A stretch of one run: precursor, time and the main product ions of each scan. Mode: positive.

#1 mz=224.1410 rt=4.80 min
Mz=60.081; ab=4 / Mz=79.054; ab=12 / Mz=93.070; ab=36
Mz=94.073; ab=6 / Mz=97.970; ab=4 / Mz=101.950; ab=20
Mz=119.050; ab=5 / Mz=121.066; ab=36 / Mz=165.056; ab=100
Mz=166.059; ab=13

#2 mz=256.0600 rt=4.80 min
Mz=136.932; ab=7 / Mz=165.978; ab=4 / Mz=194.010; ab=100
Mz=195.013; ab=10 / Mz=196.006; ab=10

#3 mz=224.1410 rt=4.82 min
Mz=79.054; ab=8 / Mz=93.070; ab=31 / Mz=97.970; ab=5
Mz=101.950; ab=18 / Mz=121.066; ab=31 / Mz=141.961; ab=5
Mz=165.056; ab=100 / Mz=166.058; ab=11

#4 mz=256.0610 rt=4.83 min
Mz=118.922; ab=7 / Mz=136.931; ab=81 / Mz=165.978; ab=8
Mz=177.960; ab=5 / Mz=194.010; ab=100 / Mz=195.013; ab=15
Mz=196.006; ab=8

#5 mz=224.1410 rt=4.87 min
Mz=79.053; ab=9 / Mz=93.070; ab=31 / Mz=97.970; ab=11
Mz=101.950; ab=16 / Mz=121.065; ab=31 / Mz=141.934; ab=4
Mz=141.956; ab=5 / Mz=165.055; ab=100 / Mz=166.058; ab=8

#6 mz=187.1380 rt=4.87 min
Mz=83.086; ab=26 / Mz=88.023; ab=100 / Mz=90.018; ab=14
Mz=104.960; ab=5 / Mz=105.046; ab=7 / Mz=109.048; ab=12
Mz=117.061; ab=6 / Mz=121.065; ab=12 / Mz=122.045; ab=5
Mz=133.103; ab=7 / Mz=137.094; ab=7 / Mz=142.066; ab=14
Mz=143.085; ab=5 / Mz=143.998; ab=5 / Mz=144.096; ab=5
Mz=147.115; ab=6 / Mz=148.085; ab=7 / Mz=158.083; ab=4
Mz=171.119; ab=5 / Mz=172.036; ab=9 / Mz=172.078; ab=5
Mz=181.057; ab=5

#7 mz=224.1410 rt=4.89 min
Mz=58.066; ab=5 / Mz=79.054; ab=6 / Mz=93.071; ab=30
Mz=97.969; ab=10 / Mz=101.951; ab=20 / Mz=119.051; ab=5
Mz=121.065; ab=27 / Mz=142.979; ab=5 / Mz=165.055; ab=100
Mz=166.060; ab=11

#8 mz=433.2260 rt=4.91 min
Mz=111.045; ab=6 / Mz=155.071; ab=100 / Mz=156.075; ab=9
Mz=173.081; ab=28 / Mz=217.107; ab=33 / Mz=261.133; ab=6
Mz=345.155; ab=7 / Mz=389.181; ab=28 / Mz=390.184; ab=6

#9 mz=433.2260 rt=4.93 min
Mz=111.044; ab=6 / Mz=155.071; ab=100 / Mz=156.075; ab=9
Mz=173.081; ab=34 / Mz=217.107; ab=26 / Mz=218.116; ab=5
Mz=261.134; ab=6 / Mz=389.182; ab=29 / Mz=390.181; ab=5

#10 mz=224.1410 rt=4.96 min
Mz=58.065; ab=5 / Mz=79.054; ab=9 / Mz=93.070; ab=32
Mz=97.969; ab=6 / Mz=101.950; ab=17 / Mz=119.051; ab=4
Mz=121.066; ab=31 / Mz=141.959; ab=4 / Mz=165.056; ab=100
Mz=166.058; ab=6 / Mz=182.964; ab=5

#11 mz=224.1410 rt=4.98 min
Mz=79.055; ab=8 / Mz=93.071; ab=37 / Mz=97.969; ab=6
Mz=101.951; ab=20 / Mz=119.050; ab=5 / Mz=121.065; ab=32
Mz=165.055; ab=100 / Mz=166.059; ab=8

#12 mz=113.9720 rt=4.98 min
Mz=58.066; ab=70 / Mz=59.076; ab=23 / Mz=77.041; ab=100
Mz=82.989; ab=22 / Mz=83.994; ab=58 / Mz=92.002; ab=41
Mz=92.956; ab=24 / Mz=96.079; ab=32 / Mz=106.956; ab=18

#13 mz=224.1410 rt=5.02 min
Mz=58.066; ab=4 / Mz=79.054; ab=8 / Mz=93.070; ab=27
Mz=101.951; ab=16 / Mz=119.050; ab=4 / Mz=121.066; ab=28
Mz=165.056; ab=100 / Mz=166.058; ab=6

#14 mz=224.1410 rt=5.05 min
Mz=79.054; ab=7 / Mz=93.070; ab=32 / Mz=97.970; ab=9
Mz=101.950; ab=23 / Mz=121.066; ab=35 / Mz=165.055; ab=100
Mz=166.059; ab=11

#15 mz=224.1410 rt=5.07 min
Mz=58.065; ab=6 / Mz=60.081; ab=5 / Mz=79.054; ab=10
Mz=93.070; ab=33 / Mz=97.968; ab=5 / Mz=101.951; ab=22
Mz=121.065; ab=33 / Mz=141.960; ab=4 / Mz=165.056; ab=100
Mz=166.059; ab=9

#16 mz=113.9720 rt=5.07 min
Mz=58.062; ab=41 / Mz=58.067; ab=55 / Mz=65.038; ab=33
Mz=71.954; ab=39 / Mz=72.994; ab=70 / Mz=73.952; ab=94
Mz=73.989; ab=43 / Mz=86.036; ab=29 / Mz=87.020; ab=100

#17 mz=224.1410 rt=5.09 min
Mz=79.056; ab=7 / Mz=93.071; ab=33 / Mz=97.968; ab=4
Mz=101.950; ab=16 / Mz=119.048; ab=4 / Mz=121.066; ab=26
Mz=165.055; ab=100 / Mz=166.058; ab=9

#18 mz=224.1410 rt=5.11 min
Mz=79.055; ab=7 / Mz=93.070; ab=28 / Mz=97.968; ab=5
Mz=101.951; ab=18 / Mz=119.049; ab=4 / Mz=121.066; ab=28
Mz=165.055; ab=100 / Mz=166.059; ab=10

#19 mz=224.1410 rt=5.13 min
Mz=58.065; ab=4 / Mz=79.055; ab=8 / Mz=93.069; ab=33
Mz=97.969; ab=6 / Mz=101.950; ab=21 / Mz=119.050; ab=5
Mz=121.066; ab=26 / Mz=137.965; ab=5 / Mz=141.960; ab=4
Mz=165.055; ab=100 / Mz=166.059; ab=13

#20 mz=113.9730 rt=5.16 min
Mz=59.071; ab=28 / Mz=69.072; ab=22 / Mz=75.017; ab=51
Mz=77.036; ab=55 / Mz=77.044; ab=100 / Mz=77.085; ab=32
Mz=83.017; ab=70 / Mz=90.998; ab=45 / Mz=96.010; ab=39
Mz=100.077; ab=29 / Mz=103.955; ab=17

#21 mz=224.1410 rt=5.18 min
Mz=60.081; ab=5 / Mz=79.054; ab=10 / Mz=93.071; ab=31
Mz=97.970; ab=7 / Mz=101.950; ab=20 / Mz=121.065; ab=32
Mz=137.963; ab=4 / Mz=141.959; ab=4 / Mz=142.978; ab=6
Mz=165.055; ab=100 / Mz=166.057; ab=6 / Mz=182.964; ab=4
Mz=187.131; ab=12

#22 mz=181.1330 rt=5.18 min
Mz=79.055; ab=6 / Mz=81.070; ab=6 / Mz=93.070; ab=12
Mz=95.086; ab=20 / Mz=97.970; ab=9 / Mz=98.962; ab=21
Mz=98.984; ab=6 / Mz=100.958; ab=12 / Mz=107.086; ab=39
Mz=119.087; ab=6 / Mz=121.102; ab=29 / Mz=123.081; ab=5
Mz=125.060; ab=4 / Mz=135.117; ab=100 / Mz=136.121; ab=8
Mz=137.135; ab=4 / Mz=139.076; ab=20 / Mz=139.990; ab=5
Mz=145.103; ab=19 / Mz=153.130; ab=8 / Mz=163.112; ab=83
Mz=164.117; ab=8

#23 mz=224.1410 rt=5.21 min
Mz=58.065; ab=5 / Mz=60.081; ab=5 / Mz=79.055; ab=6
Mz=93.069; ab=36 / Mz=95.087; ab=6 / Mz=97.968; ab=4
Mz=101.950; ab=22 / Mz=119.051; ab=6 / Mz=121.065; ab=24
Mz=141.938; ab=4 / Mz=165.055; ab=100 / Mz=166.058; ab=12
Mz=182.126; ab=6 / Mz=186.134; ab=8 / Mz=187.131; ab=56

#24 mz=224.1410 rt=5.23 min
Mz=79.055; ab=6 / Mz=93.071; ab=32 / Mz=101.951; ab=19
Mz=121.066; ab=31 / Mz=141.934; ab=5 / Mz=142.978; ab=5
Mz=165.055; ab=100 / Mz=166.057; ab=8 / Mz=187.130; ab=11

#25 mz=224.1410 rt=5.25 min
Mz=60.081; ab=4 / Mz=79.054; ab=6 / Mz=93.070; ab=38
Mz=95.086; ab=6 / Mz=101.951; ab=18 / Mz=121.066; ab=28
Mz=165.055; ab=100 / Mz=166.058; ab=9 / Mz=175.149; ab=4

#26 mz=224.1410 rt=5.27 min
Mz=79.055; ab=9 / Mz=81.071; ab=5 / Mz=93.071; ab=30
Mz=95.084; ab=4 / Mz=97.969; ab=6 / Mz=101.951; ab=18
Mz=109.101; ab=6 / Mz=119.049; ab=5 / Mz=121.066; ab=33
Mz=165.055; ab=100 / Mz=166.059; ab=14 / Mz=175.151; ab=5

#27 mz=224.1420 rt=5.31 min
Mz=79.055; ab=7 / Mz=93.070; ab=41 / Mz=95.086; ab=7
Mz=97.969; ab=5 / Mz=101.950; ab=18 / Mz=109.097; ab=5
Mz=119.051; ab=6 / Mz=121.066; ab=29 / Mz=165.055; ab=100
Mz=166.058; ab=11 / Mz=175.151; ab=4 / Mz=193.158; ab=5

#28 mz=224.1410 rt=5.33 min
Mz=58.065; ab=5 / Mz=60.080; ab=4 / Mz=79.055; ab=10
Mz=83.086; ab=5 / Mz=91.054; ab=4 / Mz=93.069; ab=43
Mz=94.074; ab=4 / Mz=97.969; ab=6 / Mz=101.951; ab=19
Mz=109.100; ab=11 / Mz=121.066; ab=39 / Mz=165.055; ab=100
Mz=166.059; ab=12 / Mz=175.143; ab=4 / Mz=175.151; ab=10
Mz=193.156; ab=4

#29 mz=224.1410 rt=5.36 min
Mz=79.055; ab=8 / Mz=81.069; ab=4 / Mz=83.085; ab=4
Mz=93.070; ab=38 / Mz=95.086; ab=8 / Mz=101.950; ab=23
Mz=109.101; ab=8 / Mz=119.051; ab=5 / Mz=121.065; ab=33
Mz=165.055; ab=100 / Mz=166.057; ab=10 / Mz=175.149; ab=10

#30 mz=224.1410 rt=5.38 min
Mz=79.054; ab=11 / Mz=91.052; ab=5 / Mz=93.071; ab=35
Mz=95.085; ab=7 / Mz=101.951; ab=17 / Mz=109.102; ab=6
Mz=119.049; ab=5 / Mz=121.064; ab=26 / Mz=133.098; ab=6
Mz=165.055; ab=100 / Mz=166.059; ab=9 / Mz=175.149; ab=9
Mz=193.156; ab=8 / Mz=207.030; ab=5

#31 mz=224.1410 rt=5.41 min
Mz=58.065; ab=5 / Mz=60.081; ab=5 / Mz=79.055; ab=7
Mz=91.057; ab=4 / Mz=93.070; ab=23 / Mz=101.950; ab=18
Mz=109.102; ab=5 / Mz=121.066; ab=33 / Mz=122.070; ab=5
Mz=138.971; ab=4 / Mz=165.055; ab=100 / Mz=166.059; ab=12
Mz=175.149; ab=5 / Mz=207.033; ab=28 / Mz=208.034; ab=11
Mz=209.030; ab=5

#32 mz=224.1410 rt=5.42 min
Mz=79.055; ab=7 / Mz=91.056; ab=4 / Mz=93.070; ab=31
Mz=97.969; ab=4 / Mz=101.951; ab=15 / Mz=119.048; ab=5
Mz=121.066; ab=25 / Mz=165.055; ab=100 / Mz=166.060; ab=7
Mz=207.032; ab=10

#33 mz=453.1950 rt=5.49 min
Mz=149.023; ab=5 / Mz=155.071; ab=100 / Mz=156.075; ab=10
Mz=193.049; ab=42 / Mz=237.076; ab=56 / Mz=238.079; ab=6
Mz=281.101; ab=21 / Mz=347.114; ab=6 / Mz=365.123; ab=18
Mz=409.149; ab=84 / Mz=410.152; ab=15 / Mz=411.155; ab=5

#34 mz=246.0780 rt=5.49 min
Mz=93.069; ab=22 / Mz=98.856; ab=20 / Mz=107.082; ab=29
Mz=114.014; ab=34 / Mz=120.081; ab=22 / Mz=124.085; ab=100
Mz=135.114; ab=21 / Mz=143.007; ab=20 / Mz=147.084; ab=20
Mz=159.086; ab=27 / Mz=165.056; ab=22 / Mz=165.111; ab=29
Mz=165.912; ab=53 / Mz=167.038; ab=21 / Mz=177.077; ab=19
Mz=177.092; ab=19 / Mz=188.981; ab=32 / Mz=191.073; ab=44
Mz=191.130; ab=42 / Mz=203.065; ab=18 / Mz=212.065; ab=31
Mz=229.120; ab=39

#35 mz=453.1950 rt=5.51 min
Mz=111.043; ab=9 / Mz=149.022; ab=7 / Mz=155.071; ab=100
Mz=156.074; ab=7 / Mz=193.049; ab=42 / Mz=237.077; ab=54
Mz=238.080; ab=5 / Mz=277.069; ab=4 / Mz=281.102; ab=20
Mz=282.105; ab=6 / Mz=365.120; ab=15 / Mz=391.138; ab=4
Mz=409.150; ab=83 / Mz=410.137; ab=14 / Mz=410.160; ab=9
Mz=413.266; ab=7

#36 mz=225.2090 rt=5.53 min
Mz=83.086; ab=10 / Mz=93.070; ab=5 / Mz=100.113; ab=100
Mz=101.116; ab=6 / Mz=101.951; ab=4 / Mz=143.119; ab=34
Mz=165.055; ab=15

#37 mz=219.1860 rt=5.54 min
Mz=92.050; ab=7 / Mz=118.921; ab=11 / Mz=119.051; ab=21
Mz=135.044; ab=4 / Mz=136.932; ab=100 / Mz=161.133; ab=4
Mz=163.039; ab=11 / Mz=178.123; ab=25 / Mz=203.143; ab=37
Mz=204.150; ab=6

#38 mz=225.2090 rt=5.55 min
Mz=83.085; ab=10 / Mz=93.071; ab=4 / Mz=100.113; ab=100
Mz=101.117; ab=6 / Mz=143.118; ab=31 / Mz=165.055; ab=13

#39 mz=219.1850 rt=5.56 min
Mz=92.047; ab=6 / Mz=118.922; ab=13 / Mz=119.049; ab=34
Mz=135.046; ab=7 / Mz=136.932; ab=100 / Mz=163.045; ab=4
Mz=177.957; ab=5 / Mz=178.124; ab=28 / Mz=193.101; ab=4
Mz=203.143; ab=19

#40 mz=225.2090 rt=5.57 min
Mz=61.039; ab=6 / Mz=79.054; ab=8 / Mz=83.086; ab=13
Mz=93.071; ab=18 / Mz=100.112; ab=100 / Mz=101.115; ab=8
Mz=101.950; ab=14 / Mz=121.065; ab=16 / Mz=143.119; ab=35
Mz=165.055; ab=66 / Mz=166.059; ab=12

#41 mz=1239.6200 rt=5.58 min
Mz=129.058; ab=17 / Mz=130.058; ab=18 / Mz=139.048; ab=14
Mz=195.081; ab=16 / Mz=247.170; ab=15 / Mz=339.087; ab=40
Mz=416.364; ab=14 / Mz=422.359; ab=15 / Mz=438.356; ab=21
Mz=454.124; ab=14 / Mz=456.371; ab=19 / Mz=457.329; ab=14
Mz=474.366; ab=37 / Mz=499.229; ab=17 / Mz=625.166; ab=100
Mz=626.155; ab=43 / Mz=632.361; ab=19 / Mz=637.398; ab=18
Mz=758.291; ab=17 / Mz=829.876; ab=14 / Mz=843.457; ab=18
Mz=1046.410; ab=15

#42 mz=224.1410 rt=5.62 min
Mz=60.081; ab=6 / Mz=79.054; ab=8 / Mz=93.071; ab=27
Mz=100.113; ab=28 / Mz=101.951; ab=13 / Mz=121.066; ab=29
Mz=143.121; ab=7 / Mz=165.055; ab=100 / Mz=166.060; ab=10

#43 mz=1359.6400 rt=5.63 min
Mz=207.173; ab=16 / Mz=224.124; ab=12 / Mz=297.112; ab=12
Mz=392.217; ab=11 / Mz=438.189; ab=12 / Mz=447.243; ab=12
Mz=507.412; ab=11 / Mz=639.170; ab=100 / Mz=640.183; ab=40
Mz=641.137; ab=46 / Mz=743.407; ab=46 / Mz=743.442; ab=15
Mz=744.419; ab=74 / Mz=745.420; ab=24 / Mz=759.387; ab=25
Mz=837.404; ab=12 / Mz=955.213; ab=11 / Mz=1062.853; ab=28
Mz=1187.344; ab=13 / Mz=1213.527; ab=13 / Mz=1261.554; ab=12
Mz=1314.337; ab=12

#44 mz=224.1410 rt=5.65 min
Mz=60.081; ab=5 / Mz=79.055; ab=11 / Mz=93.070; ab=33
Mz=94.076; ab=5 / Mz=100.113; ab=17 / Mz=101.949; ab=15
Mz=119.051; ab=5 / Mz=121.066; ab=28 / Mz=165.055; ab=100
Mz=166.058; ab=11

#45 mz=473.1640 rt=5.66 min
Mz=149.024; ab=9 / Mz=193.051; ab=6 / Mz=341.066; ab=20
Mz=342.070; ab=4 / Mz=385.092; ab=43 / Mz=386.095; ab=10
Mz=429.118; ab=100 / Mz=430.122; ab=28 / Mz=431.123; ab=6

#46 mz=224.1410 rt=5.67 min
Mz=79.056; ab=9 / Mz=91.054; ab=5 / Mz=93.070; ab=37
Mz=100.113; ab=19 / Mz=101.950; ab=17 / Mz=121.065; ab=42
Mz=143.120; ab=4 / Mz=165.055; ab=100 / Mz=166.057; ab=7

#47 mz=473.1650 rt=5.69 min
Mz=149.024; ab=8 / Mz=193.051; ab=5 / Mz=341.066; ab=19
Mz=342.070; ab=4 / Mz=385.092; ab=44 / Mz=386.096; ab=9
Mz=429.118; ab=100 / Mz=430.120; ab=25 / Mz=431.122; ab=5

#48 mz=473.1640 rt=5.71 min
Mz=149.025; ab=7 / Mz=193.051; ab=5 / Mz=235.169; ab=5
Mz=341.066; ab=16 / Mz=351.125; ab=5 / Mz=385.061; ab=4
Mz=385.092; ab=47 / Mz=386.096; ab=11 / Mz=429.118; ab=100
Mz=430.124; ab=30 / Mz=455.351; ab=8

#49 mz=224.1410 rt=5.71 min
Mz=79.051; ab=5 / Mz=83.086; ab=4 / Mz=93.070; ab=40
Mz=100.113; ab=14 / Mz=101.950; ab=20 / Mz=119.049; ab=5
Mz=121.066; ab=32 / Mz=165.055; ab=100 / Mz=166.059; ab=12

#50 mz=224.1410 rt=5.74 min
Mz=79.055; ab=7 / Mz=93.070; ab=28 / Mz=100.112; ab=13
Mz=101.951; ab=15 / Mz=119.050; ab=5 / Mz=121.066; ab=27
Mz=165.056; ab=100 / Mz=166.057; ab=8

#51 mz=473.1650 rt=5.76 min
Mz=87.059; ab=51 / Mz=88.077; ab=100 / Mz=105.071; ab=51
Mz=111.075; ab=12 / Mz=124.991; ab=11 / Mz=149.026; ab=12
Mz=169.100; ab=12 / Mz=185.015; ab=11 / Mz=234.190; ab=10
Mz=341.073; ab=10 / Mz=350.090; ab=11 / Mz=353.160; ab=13
Mz=359.201; ab=13 / Mz=360.202; ab=10 / Mz=369.146; ab=11
Mz=385.073; ab=14 / Mz=385.092; ab=43 / Mz=387.171; ab=17
Mz=425.136; ab=12 / Mz=426.122; ab=13 / Mz=429.113; ab=41
Mz=430.122; ab=51

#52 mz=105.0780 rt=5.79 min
Mz=77.039; ab=57 / Mz=79.054; ab=100 / Mz=80.063; ab=6
Mz=103.055; ab=90

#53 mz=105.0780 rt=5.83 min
Mz=66.037; ab=19 / Mz=67.035; ab=25 / Mz=67.042; ab=39
Mz=70.068; ab=23 / Mz=77.035; ab=27 / Mz=81.068; ab=23
Mz=91.052; ab=18 / Mz=95.121; ab=13 / Mz=103.056; ab=100

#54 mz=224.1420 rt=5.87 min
Mz=79.055; ab=4 / Mz=91.054; ab=4 / Mz=93.070; ab=33
Mz=94.073; ab=5 / Mz=100.111; ab=4 / Mz=101.951; ab=17
Mz=119.048; ab=4 / Mz=121.066; ab=31 / Mz=165.055; ab=100
Mz=166.059; ab=13

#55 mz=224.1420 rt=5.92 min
Mz=79.055; ab=10 / Mz=91.055; ab=4 / Mz=93.071; ab=37
Mz=100.113; ab=9 / Mz=101.951; ab=18 / Mz=119.051; ab=8
Mz=121.064; ab=33 / Mz=122.068; ab=5 / Mz=143.118; ab=4
Mz=165.056; ab=100 / Mz=166.061; ab=11

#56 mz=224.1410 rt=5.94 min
Mz=58.066; ab=4 / Mz=79.054; ab=12 / Mz=93.071; ab=26
Mz=100.114; ab=5 / Mz=101.951; ab=18 / Mz=119.050; ab=5
Mz=121.066; ab=25 / Mz=165.055; ab=100 / Mz=166.059; ab=8

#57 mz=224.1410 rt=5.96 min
Mz=79.055; ab=8 / Mz=93.071; ab=28 / Mz=100.112; ab=6
Mz=101.950; ab=21 / Mz=121.065; ab=28 / Mz=165.055; ab=100
Mz=166.060; ab=12

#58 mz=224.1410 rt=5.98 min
Mz=58.065; ab=4 / Mz=79.055; ab=8 / Mz=91.055; ab=4
Mz=93.070; ab=27 / Mz=101.950; ab=16 / Mz=119.050; ab=9
Mz=121.065; ab=29 / Mz=165.055; ab=100 / Mz=166.059; ab=8

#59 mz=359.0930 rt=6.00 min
Mz=328.058; ab=53 / Mz=329.062; ab=11 / Mz=344.053; ab=100
Mz=345.055; ab=16

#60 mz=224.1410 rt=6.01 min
Mz=79.055; ab=10 / Mz=93.071; ab=33 / Mz=100.112; ab=5
Mz=101.951; ab=14 / Mz=119.049; ab=6 / Mz=121.065; ab=29
Mz=165.055; ab=100 / Mz=166.059; ab=14

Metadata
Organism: Camellia sinensis
Run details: material: green tea
Dataset: Interlaboratory Comparison of Untargeted Mass Spectrometry Data Uncovers Underlying Causes for Variability
Tags: natural products, green tea, comparison
